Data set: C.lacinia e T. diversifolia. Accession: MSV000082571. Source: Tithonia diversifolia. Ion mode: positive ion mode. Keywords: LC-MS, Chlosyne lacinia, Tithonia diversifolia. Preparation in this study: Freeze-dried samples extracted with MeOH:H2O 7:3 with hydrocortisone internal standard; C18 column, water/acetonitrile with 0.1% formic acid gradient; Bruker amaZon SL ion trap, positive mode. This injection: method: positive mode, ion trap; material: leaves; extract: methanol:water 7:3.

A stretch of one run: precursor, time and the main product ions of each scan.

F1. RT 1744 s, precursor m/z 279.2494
149.145 [379]
173.222 [21]
181.180 [95]
201.136 [237]
204.868 [29]
205.228 [85]
219.118 [1000]
221.148 [26]
238.180 [28]
262.024 [47]

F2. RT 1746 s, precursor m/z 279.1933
149.123 [786]
191.235 [88]
201.149 [296]
204.936 [58]
205.181 [130]
206.179 [22]
208.148 [36]
219.112 [1000]
233.091 [33]
264.242 [27]

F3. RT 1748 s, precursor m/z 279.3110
149.079 [352]
191.179 [49]
201.097 [254]
204.917 [62]
205.158 [101]
207.085 [35]
219.113 [1000]
237.992 [27]
261.023 [30]

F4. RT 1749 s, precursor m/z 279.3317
149.115 [379]
201.130 [222]
205.137 [93]
205.261 [27]
219.133 [1000]
242.141 [24]
261.180 [51]

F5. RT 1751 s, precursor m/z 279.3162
149.073 [386]
191.119 [45]
201.125 [166]
205.151 [227]
219.137 [1000]
243.148 [40]

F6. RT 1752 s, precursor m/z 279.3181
149.116 [318]
173.102 [29]
194.117 [26]
201.125 [142]
205.128 [310]
219.119 [1000]
261.183 [37]

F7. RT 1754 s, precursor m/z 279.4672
149.067 [285]
201.106 [194]
201.252 [37]
204.228 [21]
205.098 [151]
219.121 [1000]
261.066 [44]
276.961 [22]

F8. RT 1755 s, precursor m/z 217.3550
156.178 [241]
161.210 [1000]
175.180 [251]
176.054 [628]

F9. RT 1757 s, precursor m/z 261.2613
169.148 [97]
173.141 [275]
187.242 [76]
188.211 [203]
197.112 [246]
199.180 [135]
201.142 [721]
203.221 [839]
215.163 [1000]
243.153 [899]

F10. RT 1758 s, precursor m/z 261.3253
151.178 [34]
173.097 [177]
203.114 [27]
215.170 [183]
225.198 [200]
233.148 [92]
243.154 [1000]
245.116 [39]

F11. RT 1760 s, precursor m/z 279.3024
145.148 [24]
149.117 [576]
201.087 [285]
201.229 [59]
205.111 [208]
215.148 [51]
219.092 [1000]
222.274 [43]
223.123 [101]
243.180 [23]

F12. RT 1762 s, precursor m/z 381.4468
179.145 [140]
181.155 [285]
197.126 [424]
201.175 [199]
215.137 [488]
225.170 [257]
233.192 [144]
243.165 [1000]
261.161 [769]
293.233 [246]

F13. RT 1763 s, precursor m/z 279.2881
149.117 [292]
167.107 [70]
173.086 [27]
195.228 [77]
197.117 [33]
201.143 [185]
205.085 [163]
219.132 [1000]
233.148 [55]
243.054 [36]

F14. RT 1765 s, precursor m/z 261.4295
186.965 [118]
187.186 [105]
197.147 [240]
199.175 [233]
201.123 [216]
203.200 [136]
215.130 [303]
219.174 [71]
220.023 [73]
243.185 [1000]

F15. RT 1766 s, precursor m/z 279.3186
149.104 [233]
201.104 [275]
205.112 [281]
215.179 [27]
219.111 [1000]
248.211 [33]

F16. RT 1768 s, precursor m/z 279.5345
149.142 [401]
201.081 [176]
201.227 [25]
205.041 [159]
205.230 [63]
219.129 [1000]
221.265 [65]
223.179 [54]
229.211 [46]
233.086 [21]

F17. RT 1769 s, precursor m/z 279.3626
149.094 [448]
201.119 [198]
205.190 [321]
219.103 [1000]
221.148 [40]
261.242 [30]

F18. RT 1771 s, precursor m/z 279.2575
149.150 [168]
194.117 [35]
201.157 [129]
205.166 [32]
219.127 [1000]
220.273 [54]
229.148 [55]
233.273 [35]
242.961 [32]

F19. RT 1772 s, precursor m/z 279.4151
149.128 [266]
191.179 [53]
197.148 [82]
201.185 [315]
205.134 [343]
215.023 [31]
219.133 [1000]
261.221 [116]
264.242 [22]

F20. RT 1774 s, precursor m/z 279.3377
149.120 [452]
168.179 [23]
171.085 [27]
187.117 [50]
201.088 [163]
205.133 [81]
209.211 [44]
215.126 [49]
219.089 [1000]
223.086 [25]

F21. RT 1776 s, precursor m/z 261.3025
136.997 [125]
143.181 [270]
157.117 [145]
173.115 [55]
187.210 [120]
199.117 [112]
201.179 [53]
215.219 [501]
242.179 [108]
243.080 [1000]

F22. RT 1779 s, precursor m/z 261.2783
153.148 [175]
171.159 [241]
173.148 [80]
185.121 [94]
189.182 [167]
199.143 [323]
201.149 [508]
215.145 [788]
225.173 [235]
243.176 [1000]

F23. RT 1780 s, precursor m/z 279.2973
149.116 [240]
173.180 [40]
201.143 [133]
205.149 [130]
219.107 [1000]
260.304 [28]

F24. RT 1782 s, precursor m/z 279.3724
107.148 [34]
149.152 [562]
167.055 [31]
171.148 [45]
173.086 [58]
199.242 [32]
201.103 [167]
205.164 [151]
219.103 [1000]
223.203 [38]

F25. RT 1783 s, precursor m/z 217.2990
176.086 [1000]
199.023 [817]

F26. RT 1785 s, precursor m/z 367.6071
139.131 [100]
181.136 [49]
209.203 [50]
237.234 [185]
251.224 [189]
265.239 [233]
279.251 [223]
293.230 [124]
307.247 [44]
349.345 [1000]

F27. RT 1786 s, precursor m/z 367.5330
187.155 [56]
209.183 [134]
223.253 [145]
237.285 [187]
251.229 [327]
265.267 [350]
279.257 [253]
293.264 [150]
303.280 [83]
349.335 [1000]

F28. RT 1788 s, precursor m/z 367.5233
139.144 [191]
195.175 [111]
209.180 [68]
223.262 [167]
237.242 [145]
251.246 [283]
265.271 [173]
279.253 [254]
293.261 [135]
349.356 [1000]

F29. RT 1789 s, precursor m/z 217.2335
175.898 [355]
188.242 [1000]

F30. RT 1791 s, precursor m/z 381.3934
197.220 [607]
201.150 [469]
215.206 [688]
225.171 [511]
233.186 [204]
243.172 [1000]
247.188 [317]
261.153 [688]
275.187 [378]
293.181 [332]

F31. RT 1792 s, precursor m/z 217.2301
105.116 [342]
173.179 [398]
175.086 [473]
176.179 [568]
193.054 [296]
199.148 [1000]

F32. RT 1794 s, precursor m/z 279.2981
149.131 [326]
201.147 [261]
205.229 [67]
219.145 [1000]
234.179 [38]

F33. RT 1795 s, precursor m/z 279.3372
149.144 [366]
201.148 [224]
205.165 [155]
217.179 [36]
219.116 [1000]
219.251 [62]
225.148 [37]
233.213 [59]
261.244 [124]

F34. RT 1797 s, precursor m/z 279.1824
149.138 [299]
159.117 [22]
178.054 [41]
201.217 [166]
205.116 [60]
219.136 [1000]
222.179 [45]
237.249 [46]
252.745 [75]
261.211 [28]

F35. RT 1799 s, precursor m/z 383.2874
155.102 [275]
165.163 [522]
171.181 [251]
175.168 [291]
189.146 [468]
201.187 [223]
207.225 [1000]
221.225 [228]
275.245 [679]
327.302 [927]

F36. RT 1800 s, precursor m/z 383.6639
165.125 [313]
189.184 [578]
201.225 [225]
207.193 [1000]
217.205 [235]
221.121 [229]
275.238 [272]
289.297 [240]
315.273 [202]
327.216 [582]

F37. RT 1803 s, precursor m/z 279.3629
149.108 [318]
201.086 [205]
204.900 [92]
205.187 [164]
219.130 [1000]

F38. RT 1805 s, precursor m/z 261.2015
171.163 [57]
173.049 [129]
176.052 [26]
187.177 [52]
189.086 [53]
203.229 [218]
215.151 [450]
219.930 [24]
230.055 [264]
243.181 [1000]

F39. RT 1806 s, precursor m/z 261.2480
173.141 [122]
190.148 [147]
197.148 [116]
199.127 [294]
201.164 [427]
203.082 [164]
215.170 [1000]
232.187 [177]
238.023 [168]
243.153 [776]

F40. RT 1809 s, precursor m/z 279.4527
149.140 [386]
201.188 [89]
205.189 [216]
219.130 [1000]
221.211 [58]
261.288 [36]

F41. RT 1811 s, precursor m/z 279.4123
149.118 [359]
201.077 [123]
205.109 [370]
219.132 [1000]
261.211 [39]

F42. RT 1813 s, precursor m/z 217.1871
146.115 [42]
160.960 [150]
174.179 [343]
174.942 [1000]
188.114 [50]
192.961 [103]

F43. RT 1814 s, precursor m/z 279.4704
149.107 [220]
201.112 [122]
205.110 [231]
218.809 [59]
219.107 [1000]
219.279 [196]
243.211 [35]

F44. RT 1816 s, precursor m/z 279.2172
149.092 [221]
173.025 [31]
201.137 [241]
205.125 [152]
219.132 [1000]
220.086 [31]

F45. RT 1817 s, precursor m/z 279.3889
149.085 [678]
173.117 [54]
190.960 [31]
191.216 [29]
200.836 [22]
201.140 [141]
205.147 [89]
219.118 [1000]

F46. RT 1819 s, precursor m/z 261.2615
145.179 [85]
175.149 [109]
183.179 [85]
189.148 [63]
197.152 [107]
201.169 [221]
215.186 [271]
217.102 [104]
242.242 [92]
243.148 [1000]

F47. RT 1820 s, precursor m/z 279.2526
149.095 [989]
166.929 [76]
200.835 [21]
201.121 [145]
205.130 [236]
219.121 [1000]
222.179 [33]
223.273 [60]
250.148 [38]
260.273 [20]

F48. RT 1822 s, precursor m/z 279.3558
149.072 [311]
201.091 [147]
205.078 [100]
219.106 [1000]

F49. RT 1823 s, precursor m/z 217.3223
86.301 [170]
161.210 [195]
189.145 [103]
194.086 [1000]

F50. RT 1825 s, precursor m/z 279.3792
149.106 [172]
173.148 [40]
193.211 [28]
200.242 [28]
200.835 [22]
201.143 [206]
205.164 [77]
215.242 [34]
219.116 [1000]
261.162 [43]

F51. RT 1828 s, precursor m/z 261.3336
161.148 [66]
169.086 [76]
173.137 [132]
197.008 [44]
215.138 [1000]
217.211 [65]
218.210 [51]
225.117 [62]
241.867 [85]
243.166 [558]

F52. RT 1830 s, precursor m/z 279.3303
149.088 [244]
149.174 [42]
187.149 [31]
201.132 [131]
205.097 [125]
219.133 [1000]
220.023 [24]
237.196 [70]
243.273 [31]
251.149 [100]

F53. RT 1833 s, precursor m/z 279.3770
149.122 [275]
163.065 [60]
194.070 [83]
201.018 [143]
205.079 [268]
209.117 [42]
215.116 [37]
219.137 [1000]
243.305 [70]
261.238 [63]

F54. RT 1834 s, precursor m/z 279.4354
145.179 [35]
149.114 [188]
201.137 [150]
205.096 [210]
219.124 [1000]
241.805 [24]

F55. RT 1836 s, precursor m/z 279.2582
149.092 [713]
173.117 [65]
191.056 [65]
201.097 [260]
201.250 [70]
205.128 [268]
217.211 [51]
219.093 [1000]
219.275 [263]
220.117 [31]

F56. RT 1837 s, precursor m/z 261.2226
133.148 [167]
159.086 [236]
190.211 [201]
199.170 [196]
201.197 [248]
203.086 [78]
215.237 [653]
233.148 [69]
243.185 [1000]
250.242 [252]

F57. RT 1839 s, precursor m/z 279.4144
149.112 [384]
194.023 [37]
199.148 [28]
201.156 [105]
205.109 [111]
219.124 [1000]

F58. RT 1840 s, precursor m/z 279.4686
149.121 [190]
150.148 [80]
191.211 [86]
201.128 [311]
205.224 [223]
215.117 [73]
219.139 [1000]
220.117 [65]
223.180 [57]
261.086 [78]

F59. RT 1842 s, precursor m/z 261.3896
147.117 [97]
165.211 [59]
171.179 [64]
199.141 [175]
201.024 [81]
215.182 [156]
225.079 [124]
225.233 [55]
233.223 [210]
243.119 [1000]

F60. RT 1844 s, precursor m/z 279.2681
149.118 [361]
175.210 [31]
201.163 [146]
205.089 [115]
215.210 [38]
219.122 [1000]
222.149 [39]
233.180 [24]
263.302 [43]
